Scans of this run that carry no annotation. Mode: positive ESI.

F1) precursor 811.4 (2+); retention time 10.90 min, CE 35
736.3=100
737.0=99
680.0=67
788.1=28
1164.6=24
666.0=23
680.9=23
802.1=20
722.6=20
1165.6=17
738.0=11
793.2=10
1065.4=9
1221.6=9
789.0=9
1066.4=8
723.6=8
727.8=8
994.5=6
1222.5=6
308.3=5
456.2=4

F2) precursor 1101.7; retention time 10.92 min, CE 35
665.3=100
1043.4=35
666.2=29
1083.6=20
647.3=19
892.4=17
1084.7=15
607.2=10
648.4=10
485.2=9
486.3=8
632.3=8
1044.5=7
745.4=6
891.5=6
859.4=6
834.4=6
339.3=5
536.2=4
504.3=4
608.3=3
391.3=3

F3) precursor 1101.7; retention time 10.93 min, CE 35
665.2=100
1043.4=31
666.3=28
1083.5=27
647.3=23
892.4=15
485.2=12
486.3=11
607.2=9
1044.4=8
1084.7=7
339.2=7
632.3=6
648.3=6
859.4=5
834.4=5
391.2=5
891.4=4
536.3=4
745.3=4
514.2=4
988.7=4

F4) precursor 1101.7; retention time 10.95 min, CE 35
665.3=100
1043.4=39
647.2=23
1083.6=23
666.3=22
892.3=15
485.2=13
1084.6=12
486.3=11
607.3=9
1044.5=7
891.4=6
648.3=6
339.2=5
504.4=4
834.5=4
745.4=3
632.2=3
859.5=3
598.5=3
608.2=3
514.2=3

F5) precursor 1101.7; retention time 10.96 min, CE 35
665.3=100
1043.4=38
666.3=32
1083.5=27
647.3=18
892.3=14
1084.7=13
486.3=11
485.3=11
607.4=8
648.4=7
1044.5=7
339.3=6
891.7=6
632.3=5
504.3=4
536.2=4
859.4=4
391.1=3
514.4=2
598.3=2
745.2=2

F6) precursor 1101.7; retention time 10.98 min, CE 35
665.2=100
1043.4=39
666.3=27
647.3=22
1083.6=21
1084.5=12
485.2=12
892.5=11
607.3=10
486.2=10
648.4=8
1044.4=7
891.7=6
339.1=6
859.3=5
834.3=5
632.3=5
745.3=5
536.3=4
598.4=3
391.2=3
504.2=3

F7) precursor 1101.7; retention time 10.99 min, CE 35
665.3=100
666.3=29
1043.3=27
1083.5=26
647.2=23
892.4=12
485.2=11
1084.6=11
486.3=9
1044.4=9
607.2=8
891.6=7
648.3=6
834.5=6
504.4=5
339.3=4
632.2=4
745.4=4
988.6=4
608.3=3
970.6=3
536.2=3

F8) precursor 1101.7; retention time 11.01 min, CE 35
665.3=100
666.3=29
1043.4=27
1083.6=24
647.2=21
892.4=15
485.3=13
1084.7=12
607.3=10
486.2=9
1044.5=7
648.4=7
339.4=6
891.6=6
514.4=5
834.4=4
859.3=4
745.4=4
632.3=4
391.3=3
988.6=3
970.4=3

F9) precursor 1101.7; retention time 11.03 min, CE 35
665.2=100
1043.4=34
666.4=24
1083.6=20
647.2=18
892.3=14
485.2=14
1084.5=13
607.3=10
486.2=8
648.2=7
1044.5=6
891.3=6
971.5=5
339.1=5
834.4=5
745.2=5
632.2=4
504.3=4
970.3=3
859.5=3
1082.9=3

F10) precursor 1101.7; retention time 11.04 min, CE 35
665.3=100
1043.4=32
666.2=29
1083.6=25
647.3=22
485.3=13
892.3=12
1044.5=12
1084.7=12
486.3=11
607.3=9
648.4=7
339.2=5
504.4=4
834.3=4
745.2=3
891.4=3
632.3=3
608.3=3
598.4=3
391.2=3
988.6=3

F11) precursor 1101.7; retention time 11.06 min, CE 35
665.3=100
1043.4=32
666.3=27
1083.5=23
647.2=17
1084.6=17
485.2=15
892.4=13
607.2=10
486.2=9
891.7=7
1044.4=7
648.3=6
339.2=5
834.4=5
632.2=5
504.4=4
859.3=4
745.2=3
608.2=3
893.2=2
391.2=2

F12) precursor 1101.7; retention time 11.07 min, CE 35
665.2=100
1043.4=36
1083.5=25
666.3=22
647.2=20
892.4=17
1084.7=14
485.4=12
607.3=10
648.3=9
1044.6=9
486.2=8
891.4=8
504.2=7
893.5=6
339.1=6
536.2=6
834.4=5
632.3=5
608.3=4
859.4=4
970.5=3

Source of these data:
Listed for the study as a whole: Arabidopsis thaliana, blank sample
Acquired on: LTQ-FT (Thermo Fisher Scientific)
Sample: ecotype: Col-0; tissue: leaf; organism: Arabidopsis thaliana; genotype: wild-type
Title: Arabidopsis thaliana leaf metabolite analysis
